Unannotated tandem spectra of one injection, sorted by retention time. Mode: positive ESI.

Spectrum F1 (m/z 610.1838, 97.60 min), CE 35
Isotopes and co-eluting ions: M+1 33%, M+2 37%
   Product m/z              I
      221.1203             49
      251.0021             12
      265.0884             15
      267.0190            175
      281.2271             75
      284.9908             34
      339.2240             14
      355.1116            999
      371.1874             49
      415.1533             31
      489.2402             11
      535.1363             14
      548.9272             14
      549.5738             29
      550.4534             12
      563.3708             11
      573.7943             13
      574.5297             13
      577.3193             28
      581.5890             11
      591.5181             76
      592.4543             30

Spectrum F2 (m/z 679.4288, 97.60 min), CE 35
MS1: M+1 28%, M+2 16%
   Product m/z              I
      425.2885             63
      479.1646            108
      485.5189            304
      506.5884             51
      507.6203             89
      521.5093            116
      527.5587             65
      547.2553             92
      563.6441             44
      604.6570             63
      605.5637             56
      617.8384             47
      618.8015             97
      619.4236             73
      620.6472             82
      621.6273             89
      637.0097             87
      643.6469            174
      650.6586             51
      651.5131             61
      660.5474            560
      661.4222            999

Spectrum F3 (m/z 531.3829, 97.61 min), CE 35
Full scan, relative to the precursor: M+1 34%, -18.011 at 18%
   Product m/z              I
      345.3055             85
      363.3688             80
      373.3666            199
      374.3971             69
      387.3766            108
      389.4014             69
      401.3923             96
      432.4058             93
      433.4470            141
      443.3948             80
      447.4787             90
      461.6533             85
      471.4358            999
      472.4752            465
      473.4889            490
      474.5408            133
      489.3864            992
      490.5012            368
      502.4672             77
      503.4753             73
      513.4644            217
      514.4915            229

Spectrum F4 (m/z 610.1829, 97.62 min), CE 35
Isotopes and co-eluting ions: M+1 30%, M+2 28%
   Product m/z              I
      221.1192             61
      249.0111             15
      251.0667             16
      267.0103            170
      268.9623             12
      281.1766             82
      284.8420             24
      355.1284            999
      371.0617             53
      401.1524             11
      415.1282             31
      489.0353             16
      549.3604             22
      550.4007             11
      551.4205             14
      573.4482             17
      576.9498             23
      591.4833             63
      592.5762             43
      593.5763             12

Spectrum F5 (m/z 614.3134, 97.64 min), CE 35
   Product m/z              I
      268.0438            135
      269.1306            199
      282.0893            199
      283.1459            135
      295.2633            185
      355.0535            395
      356.2669            677
      357.0530            999
      358.1663            693
      359.2365            440
      373.2150            147
      415.2238            582
      425.3967            136
      483.2051            164
      553.3627            209
      567.6292            188
      568.7098            201
      572.7386            229
      595.5825            687
      596.5822            537
      597.4858            702
      598.3586            219

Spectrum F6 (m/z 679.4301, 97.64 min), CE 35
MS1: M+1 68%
   Product m/z              I
      293.2867             95
      399.2858             93
      473.4490            133
      485.3695            247
      507.3865            245
      521.4186            259
      522.1317            107
      552.5141            108
      557.4931            102
      580.5531            119
      591.6719             96
      616.2460            116
      617.3954            175
      618.7496             91
      619.5486            110
      621.6216            181
      632.9459            102
      633.5916            106
      643.6628            131
      647.4120            146
      660.7286            750
      661.4832            999

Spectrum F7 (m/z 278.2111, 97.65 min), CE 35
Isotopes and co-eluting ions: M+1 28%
   Product m/z              I
       92.9352             12
       95.0495             11
       97.9601             78
      107.0981             20
      120.9905             31
      124.0209            999
      135.0009             12
      152.1049             28
      163.1047             89
      177.2311             11
      181.1286             35
      207.1724             10
      208.2432             16
      232.2416             20
      236.2820             16
      243.2443             34
      250.2222             36
      260.2097            126
      261.2690             58

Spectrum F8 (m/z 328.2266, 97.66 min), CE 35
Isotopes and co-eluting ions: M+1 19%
   Product m/z              I
      129.0272             14
      183.1273             19
      200.0690             16
      213.2350             12
      228.1407             16
      242.2556             30
      244.2531             11
      258.3113             20
      260.2627             53
      268.2376            395
      269.2204             15
      270.2821            137
      271.2666             22
      281.1706             12
      282.3131             12
      284.2737             36
      286.2086            999
      287.2829             18
      300.2671             37
      309.2474            156
      310.2670            221
      311.3571             12

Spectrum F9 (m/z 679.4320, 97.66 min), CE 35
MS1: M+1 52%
   Product m/z              I
      305.2939             83
      381.2591             64
      399.4675             67
      429.5007             71
      465.3474             60
      485.5087            143
      496.4953            111
      512.8669             65
      521.4557            203
      532.4676             94
      562.4717             69
      563.5780             66
      567.5263             67
      605.3340            114
      617.8429             90
      620.4217            183
      632.4605             75
      634.5212            178
      643.3968            159
      647.4517             81
      660.6058            349
      661.4871            999

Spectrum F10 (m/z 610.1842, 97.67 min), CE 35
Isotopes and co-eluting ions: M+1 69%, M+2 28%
   Product m/z              I
      221.0830             61
      250.9427             15
      267.0649            166
      268.0552             42
      281.0806             97
      282.2687             17
      284.9714             33
      355.1344            999
      356.1102            331
      371.1019             44
      372.0367             19
      415.1279             18
      561.2193             17
      575.3293             19
      577.1978             13
      579.2295             13
      592.4228             33
      593.5142             22

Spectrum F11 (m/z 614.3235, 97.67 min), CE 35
   Product m/z              I
      267.0516            182
      269.0472            170
      270.1107            172
      271.0619            176
      282.2589            269
      283.2506            202
      351.2822            189
      355.0975            484
      356.1832            755
      357.1108            999
      358.0995            903
      359.1654            443
      371.2927            165
      415.3798            931
      553.5099            303
      567.4738            216
      568.4691            191
      572.4969            180
      595.4545            739
      596.5602            701
      597.4401            753
      598.5206            172

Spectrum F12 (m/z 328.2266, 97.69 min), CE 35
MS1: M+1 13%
   Product m/z              I
      129.0226             17
      154.9868             15
      169.1397             14
      183.1228             26
      200.2268             23
      213.0732             17
      216.1082             15
      228.1343             24
      242.2283             37
      243.1747             14
      249.2509             22
      257.2030             17
      258.2831             21
      260.2461             38
      268.2375            462
      270.2581            108
      271.2988             21
      284.2878             53
      286.2888            999
      300.2466             34
      309.2392            214
      310.2847            279

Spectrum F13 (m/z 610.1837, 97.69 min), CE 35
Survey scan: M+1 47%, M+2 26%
   Product m/z              I
      221.0167             60
      251.1000             13
      267.0245            159
      268.1228             37
      281.1306             90
      282.1245             19
      284.9882             35
      355.1067            999
      356.1296            260
      370.9937             57
      415.1594             21
      575.3355             11
      576.9370             19
      592.5026             38
      593.3919             20

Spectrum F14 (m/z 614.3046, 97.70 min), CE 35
   Product m/z              I
      221.1364            214
      267.1357            198
      268.9510            160
      271.0682            102
      355.1227            455
      356.1342            480
      357.0704            999
      358.1810            701
      359.1829            560
      371.2263             96
      415.2040            625
      539.1040            167
      553.5201            180
      554.5715            135
      555.4691            110
      567.5543            138
      568.5656            193
      582.8151             93
      583.4886            133
      595.3990            669
      596.6692            651
      597.5164            323

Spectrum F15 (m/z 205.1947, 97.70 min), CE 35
   Product m/z              I
       81.0562             29
       92.9359             19
       95.0979            175
       97.0394             15
      107.0916             55
      108.9948            236
      111.0813             11
      121.0867            152
      123.1012             93
      135.1097            338
      149.0362            999
      163.0733            108
      177.1539             19
      187.0172             21

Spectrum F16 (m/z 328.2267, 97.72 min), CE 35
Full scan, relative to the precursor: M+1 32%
   Product m/z              I
      128.9870             23
      142.9077             23
      182.9783             21
      213.2278             26
      226.9623             23
      228.1662             30
      242.2386             26
      244.2707             28
      249.1535             34
      258.3259             26
      260.2295             31
      268.2205            418
      270.2133            101
      271.2654             21
      282.2479             16
      284.2443             54
      285.2589             79
      286.2560            999
      287.3074             19
      300.3427             39
      309.2675            218
      310.3407            321

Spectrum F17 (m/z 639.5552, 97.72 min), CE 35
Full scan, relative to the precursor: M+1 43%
   Product m/z              I
      204.9480            105
      247.0827             62
      369.3718            171
      371.1608            233
      383.1505             58
      386.8054            124
      387.4236            319
      388.7493            135
      389.3577            887
      405.0809             78
      406.8580            631
      539.5148             55
      551.4434             90
      565.3702             54
      579.1390            151
      581.5016             77
      603.4625             80
      609.3659             53
      611.7523            266
      620.7095            369
      621.5376            999
      622.4264             63

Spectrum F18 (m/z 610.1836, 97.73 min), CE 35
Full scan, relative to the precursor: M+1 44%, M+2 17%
   Product m/z              I
      221.1068             53
      222.1220             11
      251.0584             19
      266.9821            157
      267.9613             41
      281.0571            101
      282.0935             17
      284.9395             27
      355.1171            999
      356.0830            316
      371.0087             47
      372.0912             20
      415.0983             18
      488.9929             19
      577.0785             18
      592.5475             30
      593.4293             19

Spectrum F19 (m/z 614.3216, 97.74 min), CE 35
   Product m/z              I
      221.1408            184
      267.1430            120
      269.0829            172
      355.3087            225
      356.1614            670
      357.0789            999
      358.0975            735
      359.1263            519
      367.3129            132
      397.2700            122
      415.3723            672
      467.3682            118
      553.4216            193
      554.3832            134
      567.7665            188
      568.6074            155
      578.4902            137
      585.4916            168
      595.3922            712
      596.4255            542
      597.3298            468
      598.3632            167

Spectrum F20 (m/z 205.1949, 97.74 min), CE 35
   Product m/z              I
       81.0499             39
       93.0822             18
       94.9826            194
       97.0479             17
      106.9902             71
      109.0176            231
      110.9633             11
      121.0127            148
      123.0945            104
      135.0971            374
      137.0761             11
      149.0443            999
      163.0837            106
      177.1250             24
      187.0519             25
      190.0594             12

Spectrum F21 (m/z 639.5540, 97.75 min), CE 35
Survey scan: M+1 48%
   Product m/z              I
      204.9988            104
      218.9951             68
      369.3135            145
      371.3793            295
      387.1819            483
      389.4009            921
      406.3486             83
      407.0038            758
      430.0366             85
      467.4929             69
      519.3886             89
      565.3172             85
      579.3737            144
      581.6039             74
      593.5405             82
      603.5554            112
      607.4935            102
      609.3181             66
      610.6370             67
      611.6347            298
      620.5231            242
      621.4744            999

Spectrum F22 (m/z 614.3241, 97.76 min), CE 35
   Product m/z              I
      221.1746            199
      268.0759            113
      269.1802            159
      283.1083            205
      355.0612            283
      356.1309            465
      357.0807            999
      358.0845            665
      359.1268            497
      415.2737            686
      521.0657            143
      530.7389            128
      553.5396            112
      555.5001            125
      567.5486            191
      569.7032            117
      578.3143            117
      581.0601            166
      583.3501            123
      595.5115            816
      596.4830            642
      597.3666            457

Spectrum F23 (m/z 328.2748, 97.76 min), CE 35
   Product m/z              I
      129.0436             23
      183.1898             25
      213.1698             32
      214.1918             27
      227.1531             20
      228.1893             20
      242.2831             48
      244.2212             21
      249.2355             38
      250.2350             19
      257.1716             21
      260.2264             37
      268.2416            429
      270.3307            123
      271.2229             22
      284.2952             74
      286.2723            999
      287.3603             21
      292.3279             24
      300.2371             50
      309.2435            239
      310.2817            456

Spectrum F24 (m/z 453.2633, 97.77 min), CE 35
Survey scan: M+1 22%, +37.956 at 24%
   Product m/z              I
      147.1059             87
      183.0788            104
      197.1364             45
      211.0890             81
      225.0457             39
      243.0519            475
      257.1905            276
      283.2460             89
      311.2371             41
      323.1201             36
      351.2621             39
      365.2953             39
      389.3842             37
      392.4207             67
      393.3535             95
      395.3247             66
      403.4123             83
      407.3539             56
      417.2573            149
      421.3293            957
      434.4441            248
      435.3055            999

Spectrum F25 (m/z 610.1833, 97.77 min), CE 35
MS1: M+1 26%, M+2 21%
   Product m/z              I
      221.0860             81
      222.1508             32
      267.0225            179
      268.0197            103
      269.1053             89
      281.1239            112
      282.0899             76
      283.0818             57
      285.0237             26
      286.0031             37
      355.1664            947
      356.1009            999
      357.1508            547
      370.9279             33
      371.8978             63
      373.0522             32
      416.2382             26
      551.5695             29
      577.9346             46
      579.1544             22
      593.4781            109
      594.5700             60

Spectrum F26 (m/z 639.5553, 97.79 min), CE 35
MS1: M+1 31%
   Product m/z              I
      218.8095             78
      359.0310            103
      368.7762             88
      369.3954            206
      371.2925            247
      386.7103            149
      387.3328            253
      388.8329            121
      389.4417            961
      395.2447             75
      396.2004             82
      406.9260            807
      429.9274            135
      435.1165             82
      521.3383             76
      593.0009            107
      603.4376             89
      607.4684            148
      611.5192            254
      620.7339            386
      621.5838            999
      622.3714            133

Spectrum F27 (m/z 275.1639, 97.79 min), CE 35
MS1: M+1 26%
   Product m/z              I
      175.0298             34
      189.0775             21
      203.1802             21
      204.0582            999
      205.1242             55
      217.0750             14
      247.2392             16
      257.1618             18

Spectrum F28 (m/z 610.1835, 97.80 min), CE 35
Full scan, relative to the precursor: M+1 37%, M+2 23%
   Product m/z              I
      221.1446             68
      222.1583             39
      223.1774             18
      266.9988            150
      268.0258            101
      269.0017             85
      281.1342            133
      282.1174             78
      283.1472             35
      284.9787             33
      285.9659             21
      355.1207            884
      356.1689            999
      357.1216            475
      371.0072             45
      372.0745             51
      373.0947             22
      416.2378             26
      551.4396             33
      577.9267             42
      593.5079             69
      594.5170             35

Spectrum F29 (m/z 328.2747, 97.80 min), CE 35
   Product m/z              I
       97.0749             28
      111.0483             32
      128.9992             66
      140.9962             28
      143.0657             42
      155.0282             38
      183.0494             33
      200.2017             25
      213.1735             59
      227.1613             56
      228.1838             30
      249.1826             76
      250.3066             25
      260.1814             29
      268.2199            431
      270.2845            121
      281.1345             27
      282.2814             24
      286.2830            999
      291.2647             41
      309.2688            785
      310.2625            490

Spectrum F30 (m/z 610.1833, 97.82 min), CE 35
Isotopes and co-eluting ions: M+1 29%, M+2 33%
   Product m/z              I
      221.1289             66
      222.1419             22
      223.1183             22
      251.1185             19
      266.9888            198
      268.0317            120
      268.9954             78
      281.0790            107
      282.1364             97
      283.1714             32
      284.9433             30
      285.9848             22
      355.0852            878
      356.1251            999
      357.1771            487
      370.9345             36
      372.0284             53
      372.9658             37
      551.4168             23
      577.9811             49
      593.5054            105
      594.6366             36

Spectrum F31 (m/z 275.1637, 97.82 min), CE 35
   Product m/z              I
      175.0390             23
      189.0628             22
      204.0186            999
      205.1083             57
      217.1784             18
      219.2516             11
      247.2771             12
      257.1916             21

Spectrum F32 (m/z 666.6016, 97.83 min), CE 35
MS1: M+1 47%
   Product m/z              I
      279.2229            102
      334.2878            127
      337.1533            125
      351.4268             92
      395.3126            126
      397.0054            106
      439.4039             82
      492.8806             90
      547.1580            101
      563.2783             86
      578.3420             95
      581.6072             92
      609.3152            236
      622.4007             82
      623.7538            154
      626.2658            115
      630.5536            115
      635.4627            134
      639.4907             91
      648.9982            416
      649.7933            999
      650.7242            160

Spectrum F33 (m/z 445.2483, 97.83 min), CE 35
   Product m/z              I
      196.1470            181
      233.1696            144
      235.1923            183
      261.1822            203
      305.2274            207
      306.2398            285
      307.1373            999
      340.9512            181
      345.3327            168
      346.2561            190
      357.3171            186
      358.3602            170
      371.3231            307
      372.3920            313
      373.3590            344
      374.3409            235
      383.4030            426
      391.3213            442
      399.3225            548
      427.3367            658
      428.3540            287
      429.1466            640

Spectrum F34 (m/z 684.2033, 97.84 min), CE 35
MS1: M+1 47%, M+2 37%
   Product m/z              I
      251.1127            129
      341.1226            346
      355.1272            244
      429.0357            999
      453.5131            124
      477.2735            210
      483.4647            141
      495.4296            163
      551.3676            111
      553.8133            146
      582.5764            114
      598.6742            117
      609.5374            127
      615.3455            147
      623.1226            235
      623.8102            111
      625.8876            126
      638.3923            117
      639.5822            214
      653.0423            112
      665.7630            803
      666.5123            210

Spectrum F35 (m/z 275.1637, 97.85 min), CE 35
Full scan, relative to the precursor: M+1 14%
   Product m/z              I
      175.0586             32
      189.0962             16
      204.0509            999
      205.0542             56
      217.1393             12
      257.2346             19

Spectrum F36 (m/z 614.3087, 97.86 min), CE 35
   Product m/z              I
      267.1008            111
      268.0541            191
      269.1512            284
      270.0621             97
      282.1424            110
      353.1037             98
      355.0103            292
      356.2198            710
      357.1231            999
      358.0602            786
      359.1005            465
      367.2435            103
      369.2666             97
      397.4393            107
      415.4131            379
      521.3822             95
      555.5284            117
      567.7495            148
      578.2624            112
      595.5633            603
      596.5980            478
      597.4794            366

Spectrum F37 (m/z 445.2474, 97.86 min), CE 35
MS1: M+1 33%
   Product m/z              I
      196.0917            274
      234.1362            166
      260.2752            172
      261.1119            219
      305.2649            194
      306.1658            219
      307.1274            999
      344.2781            158
      345.2692            152
      346.2728            180
      358.4177            202
      371.3157            342
      372.3235            300
      373.3062            240
      374.2117            173
      383.2899            593
      391.3662            445
      399.3248            539
      426.5217            315
      427.4108            687
      428.4522            349
      429.1374            541

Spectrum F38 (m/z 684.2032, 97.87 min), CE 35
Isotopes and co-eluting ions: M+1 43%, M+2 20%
   Product m/z              I
      250.9521             60
      341.1166            415
      355.1904            161
      377.3445             76
      379.2286             65
      415.2422             57
      429.0682            999
      431.5025             57
      451.3658             67
      473.1136             62
      477.3132             68
      511.5181             57
      557.3026             88
      597.7068             92
      599.6526             67
      623.5461            157
      625.5175            111
      639.3749             67
      647.5959             64
      653.2451             75
      665.4799            429
      666.6691            231

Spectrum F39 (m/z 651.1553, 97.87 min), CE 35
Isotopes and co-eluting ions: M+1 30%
   Product m/z              I
      271.0944            999
      403.3295             39
      433.1117             77
      475.3533             31
      501.0280             15
      519.1822            607
      563.4644             15
      565.2834             62
      576.5253             14
      577.4150             21
      590.7243             38
      591.5557             16
      593.5825             48
      605.2164             28
      606.3069             23
      607.3446             38
      614.3527             28
      615.8640             27
      619.1699             73
      631.9937             14
      632.6251            211
      633.6746             83

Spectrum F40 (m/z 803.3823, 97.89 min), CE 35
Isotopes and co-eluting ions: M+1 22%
   Product m/z              I
      271.0777            999
      313.1687             28
      321.3067             29
      379.0932             25
      399.3770             21
      414.4263             38
      588.2492             26
      591.5576             22
      607.4401             45
      625.3522             54
      628.4976             26
      651.4011             55
      653.5167             87
      671.3753            662
      699.1789             24
      743.0130             41
      745.7844             27
      756.6097             28
      771.4928             31
      784.6387            138
      785.6395            152
      786.5456             44

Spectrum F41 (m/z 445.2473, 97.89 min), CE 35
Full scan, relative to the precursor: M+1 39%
   Product m/z              I
      196.1777            201
      245.1240            175
      261.1968            236
      283.2375            155
      305.2288            161
      306.1644            235
      307.1161            999
      341.1873            151
      344.3460            143
      345.3485            197
      346.2940            190
      371.2991            264
      372.2585            330
      373.3375            204
      374.3893            192
      383.3666            534
      391.4069            463
      399.4298            477
      426.4267            243
      427.3363            679
      428.2812            176
      429.1534            793

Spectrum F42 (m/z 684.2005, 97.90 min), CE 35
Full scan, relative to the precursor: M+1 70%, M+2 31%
   Product m/z              I
      207.0930             65
      267.0367             55
      311.3796             57
      325.0529             97
      341.1136            561
      349.2567             78
      355.1594            256
      429.0214            999
      535.2165             62
      553.6378             83
      557.3517             78
      561.8922             61
      583.4760             78
      595.3968             80
      597.7406             59
      609.5757             61
      611.5776             63
      623.5116             91
      639.6399             89
      665.4648            359
      666.5322             55
      668.4858             60

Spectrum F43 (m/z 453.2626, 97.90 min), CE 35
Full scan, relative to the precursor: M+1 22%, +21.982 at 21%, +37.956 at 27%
   Product m/z              I
      147.1347             82
      183.0910             64
      211.1692             76
      221.1767             36
      225.2072             57
      237.0952             51
      243.0604            525
      257.1230            262
      261.1737             37
      283.3231             61
      339.3411             49
      365.2859             59
      391.3752             36
      393.3533            147
      395.4868             65
      403.3238             85
      407.3994             48
      417.3386            176
      421.2558            999
      422.3900             43
      425.3314             39
      435.3654            900

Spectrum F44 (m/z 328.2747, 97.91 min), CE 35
   Product m/z              I
       94.9866             38
      111.0571             59
      129.0392             77
      143.0942             61
      155.1195             41
      213.0793             95
      214.1750             54
      227.1601             67
      228.1642             65
      249.2882             94
      250.2894             48
      268.2372            326
      270.2705             87
      281.2499             43
      282.2375             44
      284.2411             58
      286.2905            858
      291.2255             55
      292.3354             36
      300.2520             69
      309.2303            999
      310.2986            936

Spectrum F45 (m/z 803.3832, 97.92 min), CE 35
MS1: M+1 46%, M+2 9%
   Product m/z              I
      271.0536            999
      379.2252             25
      501.1790             18
      607.4612             20
      625.3168             20
      650.3430             23
      651.4946             48
      653.3798             48
      671.3755            545
      674.5896             26
      699.4565             20
      701.8135             18
      741.5350             22
      742.7790             20
      743.5527             24
      745.7177             28
      757.6411             20
      759.8568             32
      771.1920             22
      784.6309             89
      785.5564             57
      786.6412             41

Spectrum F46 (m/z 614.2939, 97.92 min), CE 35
   Product m/z              I
      221.0448             95
      251.1222             85
      268.0665             97
      269.0258            281
      270.6992             81
      281.2619             95
      282.0661            105
      283.2733            161
      309.1735             86
      355.0527            340
      356.1857            604
      357.1081            999
      358.1084            683
      359.1772            498
      415.3191            278
      433.3445            111
      525.6157             93
      530.1493             84
      569.5209            148
      595.5775            551
      596.4877            522
      597.5687            350

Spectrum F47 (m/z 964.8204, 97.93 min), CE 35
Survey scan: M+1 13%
   Product m/z              I
      566.3764            171
      578.4450            175
      583.6152            319
      595.2930            227
      619.9852            221
      661.3514            168
      663.2166            309
      686.4647            208
      697.7672            295
      701.2575            535
      712.7426            180
      790.5106            170
      794.9091            175
      852.5912            191
      904.7808            322
      918.1835            365
      920.6720            220
      930.5896            221
      932.0746            246
      945.7526            599
      946.5563            999
      947.4890            258

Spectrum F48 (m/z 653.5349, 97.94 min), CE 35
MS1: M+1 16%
   Product m/z              I
      265.2700             32
      270.9630             57
      272.1299             48
      323.3319             28
      367.2980             34
      383.2872             32
      385.4102             34
      387.2214             59
      389.2941             42
      403.3336            135
      443.4442             29
      520.4657             40
      521.3860             37
      525.4687             28
      579.3694             31
      593.5519             32
      599.6033             47
      607.4737             27
      617.3325             46
      625.4542             43
      634.7673            232
      635.6101            999

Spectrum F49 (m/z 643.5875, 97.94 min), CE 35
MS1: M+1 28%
   Product m/z              I
      373.1061             96
      377.2831             78
      409.3414             73
      455.0151             67
      471.3173             77
      497.3108            133
      511.1557             91
      513.2895            151
      527.7972             66
      569.3502            180
      581.4608            122
      583.4714            180
      585.5598            338
      590.1169             79
      597.1165            272
      598.1656             94
      599.6982             77
      607.2620            193
      611.4924            122
      624.4902            140
      625.5628            999
      626.6403            117

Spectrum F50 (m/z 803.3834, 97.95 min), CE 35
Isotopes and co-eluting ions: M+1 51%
   Product m/z              I
      271.1630            999
      313.1034             16
      421.3506             12
      471.6783             13
      519.4891             17
      596.9446             21
      605.6055             17
      633.6297             19
      653.3879             14
      657.7524             13
      671.3351            488
      698.5480             15
      701.6168             16
      715.3942             18
      743.4044             47
      753.4683             16
      759.5307             29
      766.9615             12
      781.2298             15
      784.5923            105
      785.4904             74
      786.6602             14

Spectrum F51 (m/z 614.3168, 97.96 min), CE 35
   Product m/z              I
      267.0224            120
      268.1017            182
      269.1056            196
      283.2521            149
      285.0234            108
      355.2015            315
      356.0760            469
      357.0759            999
      358.0792            770
      359.1463            585
      415.4014            292
      443.0719             90
      483.4382            155
      525.4200             95
      530.6313            189
      554.4321            150
      555.3799            200
      567.5073            295
      568.5120            171
      595.4590            598
      596.4304            446
      597.3947            400

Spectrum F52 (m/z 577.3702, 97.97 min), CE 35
   Product m/z              I
      221.0893            464
      267.0676            295
      281.1562            606
      341.2726             99
      355.1500            932
      400.9393            113
      403.4791             96
      405.1179             94
      415.0991            470
      447.3464            184
      459.2848            128
      488.9520            259
      517.3568            318
      518.4451            127
      519.5022            332
      521.3113            120
      531.4606            172
      533.5372            139
      541.5334            137
      549.3388            149
      558.6281            646
      559.6011            999

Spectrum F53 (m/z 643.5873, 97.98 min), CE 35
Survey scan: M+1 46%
   Product m/z              I
      283.0008            181
      293.9164            138
      339.0092            138
      391.1193            245
      419.2531            133
      425.8466            140
      433.0801            181
      471.5152            220
      475.4717            151
      495.2734            173
      513.1035            175
      514.8067            158
      569.5122            215
      585.5957            313
      597.2922            219
      599.6019            285
      607.5189            139
      611.5099            257
      615.8702            190
      624.7596            666
      625.5685            999
      626.4038            431

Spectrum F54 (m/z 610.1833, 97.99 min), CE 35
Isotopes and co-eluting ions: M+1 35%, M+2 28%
   Product m/z              I
      221.1186             61
      249.1406             10
      250.9690             18
      265.1035             12
      267.1021            169
      281.0417             91
      285.0187             38
      355.0724            999
      371.0373             37
      415.1819             20
      489.0000             13
      549.3436             17
      577.0056             28
      591.4094             34
      592.5060             28

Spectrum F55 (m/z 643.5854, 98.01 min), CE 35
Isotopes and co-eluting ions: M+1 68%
   Product m/z              I
      279.2911            102
      325.3134            122
      356.2863            122
      371.3331            207
      372.3671            103
      390.7170            126
      392.3387            121
      415.3618            177
      433.1475            124
      438.9474             97
      497.5413            137
      513.3555            360
      514.4780            130
      569.2443            127
      581.5726             95
      585.5504            366
      596.8802             92
      599.3420            131
      624.7296            559
      625.5445            999
      626.4852            103
      634.3524            114

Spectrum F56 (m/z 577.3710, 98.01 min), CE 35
   Product m/z              I
      221.2027            579
      265.1406            167
      267.1434            253
      281.0713            747
      298.9879            142
      327.1968            111
      355.1101            902
      387.3119            131
      415.2480            418
      423.2289            120
      433.5179            124
      447.3462            161
      449.4344            130
      451.4657            103
      489.3078            436
      503.3338            245
      517.4283            380
      519.5253            188
      531.4930            204
      541.5541            147
      558.7250            846
      559.5465            999

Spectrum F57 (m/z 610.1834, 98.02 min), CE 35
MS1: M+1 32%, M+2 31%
   Product m/z              I
      221.1383             44
      250.9907             14
      267.0345            182
      281.1727             92
      284.9716             20
      355.0728            999
      371.0172             39
      415.1915             28
      489.1230             13
      549.4321             12
      563.4481             12
      573.5087             11
      576.9962             29
      591.4683             44
      592.6588             16

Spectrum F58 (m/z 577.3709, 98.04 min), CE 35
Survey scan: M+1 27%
   Product m/z              I
      221.1289            607
      267.1099            198
      281.0771            842
      341.0098            149
      355.1757            851
      395.3668            131
      409.0561            160
      415.0801            929
      489.0205            698
      503.3245            219
      515.6746            162
      516.7106            187
      517.4630            350
      518.5807            160
      519.3989            361
      530.5525            175
      531.4170            358
      535.6194            174
      541.5572            184
      545.3533            132
      558.7565            944
      559.6274            999

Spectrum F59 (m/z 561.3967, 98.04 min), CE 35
   Product m/z              I
      369.2833             90
      373.1650             56
      393.2689            999
      394.3971            176
      415.3528             60
      431.1132             94
      446.9972             44
      473.5801             95
      497.2437             83
      499.3421             94
      501.5211            148
      502.5242             51
      503.4271            201
      515.1834             63
      517.5229             90
      524.9919             54
      529.1687             49
      530.5124             48
      533.4327             52
      542.5289            229
      543.4414            643
      552.4932             46

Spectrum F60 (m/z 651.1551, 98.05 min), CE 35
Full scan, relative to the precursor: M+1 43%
   Product m/z              I
      271.0448            999
      313.2538             24
      403.2379             28
      409.2857             23
      433.0696             61
      445.0956             22
      459.1906             26
      469.4999             20
      475.2661             32
      477.5821             25
      479.3721             20
      501.1050             18
      519.1905            562
      565.1793             41
      577.3711             19
      592.4249             23
      604.5429             17
      606.5516             24
      607.4920             19
      619.1602             28
      632.6088            177
      633.6367            118

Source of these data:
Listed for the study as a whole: Petroselinum crispum, blank sample
Instrument: LTQ-FT (Thermo Fisher Scientific)
Sample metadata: treatment: cultivation shelf grown; cultivar: Paramount; tissue: root; organism: Petroselinum crispum
Study: LC-MS analysis of parsley
